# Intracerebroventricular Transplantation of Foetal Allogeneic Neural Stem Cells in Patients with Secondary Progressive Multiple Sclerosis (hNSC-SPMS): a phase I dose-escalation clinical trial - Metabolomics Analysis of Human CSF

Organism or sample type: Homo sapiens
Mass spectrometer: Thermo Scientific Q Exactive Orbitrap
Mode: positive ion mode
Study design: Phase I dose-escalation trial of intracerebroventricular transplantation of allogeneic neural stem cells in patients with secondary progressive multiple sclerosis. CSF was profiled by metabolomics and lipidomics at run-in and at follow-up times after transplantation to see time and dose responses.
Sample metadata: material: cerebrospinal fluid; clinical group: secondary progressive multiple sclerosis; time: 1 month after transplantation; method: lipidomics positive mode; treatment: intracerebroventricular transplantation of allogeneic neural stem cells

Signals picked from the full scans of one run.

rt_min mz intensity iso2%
3.17 237.065 1.6e4 -
3.17 347.096 1.4e4 -
3.17 178.047 1.4e4 -
3.17 225.009 1.4e4 -
3.17 381.298 1.3e4 -
3.19 721.507 2.4e5 12
3.19 279.148 1.1e5 -
3.19 303.078 1.1e5 -
3.19 750.559 9.8e4 -
3.19 219.030 8.7e4 -
3.19 158.013 8.2e4 -
3.19 680.481 4.9e4 -
3.19 247.114 3.9e4 -
3.19 221.099 3.3e4 -
3.19 184.057 3.3e4 -
3.19 180.979 2.3e4 -
3.19 568.567 2.2e4 -
3.19 240.987 2.2e4 -
3.19 219.144 2.0e4 -
3.19 266.145 1.9e4 -
3.19 610.185 1.9e4 -
3.19 175.985 1.7e4 -
3.19 222.093 1.7e4 -
3.19 177.018 1.6e4 -
3.21 512.504 6.9e4 -
3.21 175.064 6.1e4 -
3.21 764.574 3.7e4 -
3.21 224.098 2.0e4 -
3.21 217.111 1.9e4 -
3.21 279.184 1.8e4 -
3.21 187.057 1.8e4 -
3.21 197.079 1.6e4 -
3.21 197.129 1.5e4 -
3.23 550.629 9.8e4 -
3.23 204.090 5.6e4 -
3.23 205.067 2.4e4 -
3.23 241.123 2.1e4 -
3.23 279.112 1.8e4 -
3.23 217.075 1.8e4 -
3.26 981.279 1.1e5 51
3.26 980.279 1.1e5 -
3.26 1022.306 8.5e4 55
3.26 1021.305 8.2e4 -
3.26 237.101 5.9e4 -
3.26 345.100 5.6e4 -
3.26 176.983 3.2e4 -
3.26 199.039 3.1e4 -
3.26 321.080 2.3e4 -
3.26 200.034 1.9e4 -
3.26 496.341 1.8e4 -
3.28 263.145 6.5e4 -
3.28 235.122 3.9e4 -
3.28 551.504 3.5e4 -
3.28 219.054 2.1e4 -
3.28 200.096 2.1e4 -
3.28 361.078 1.5e4 -
3.28 321.053 1.5e4 -
3.28 570.458 1.3e4 -
3.30 1054.298 2.2e5 91
3.30 1097.324 1.5e5 -
3.30 237.138 4.3e4 -
3.30 260.154 2.8e4 -
3.32 177.044 1.8e5 -
3.32 540.536 9.0e4 -
3.32 218.070 8.9e4 -
3.32 220.095 5.2e4 -
3.32 239.126 3.1e4 -
3.32 139.988 2.3e4 -
3.32 205.117 2.3e4 -
3.32 263.152 1.8e4 -
3.34 1133.315 5.1e4 -
3.37 579.535 7.3e4 -
3.37 614.572 4.2e4 -
3.37 679.014 2.3e4 -
3.39 1204.335 2.5e5 -
3.39 568.567 3.7e4 -
3.39 906.260 2.4e4 -
3.39 197.129 1.4e4 -
3.41 1277.356 1.8e5 82
3.41 656.583 4.4e4 -
3.41 363.157 4.3e4 -
3.41 601.487 3.5e4 -
3.41 738.592 3.1e4 -
3.41 203.063 2.4e4 -
3.41 244.061 1.8e4 -
3.41 665.569 1.8e4 -
3.43 607.566 5.4e4 -
3.43 642.604 4.3e4 -
3.43 265.144 1.9e4 -
3.43 221.045 1.6e4 -
3.45 1351.375 1.3e5 91
3.45 1350.375 8.7e4 -
3.45 647.459 6.4e4 -
3.45 1391.401 4.4e4 -
3.45 596.598 2.6e4 -
3.45 263.092 2.5e4 -
3.45 744.264 1.9e4 -
3.45 277.169 1.6e4 -
3.45 177.018 1.4e4 -
3.47 160.046 4.5e4 -
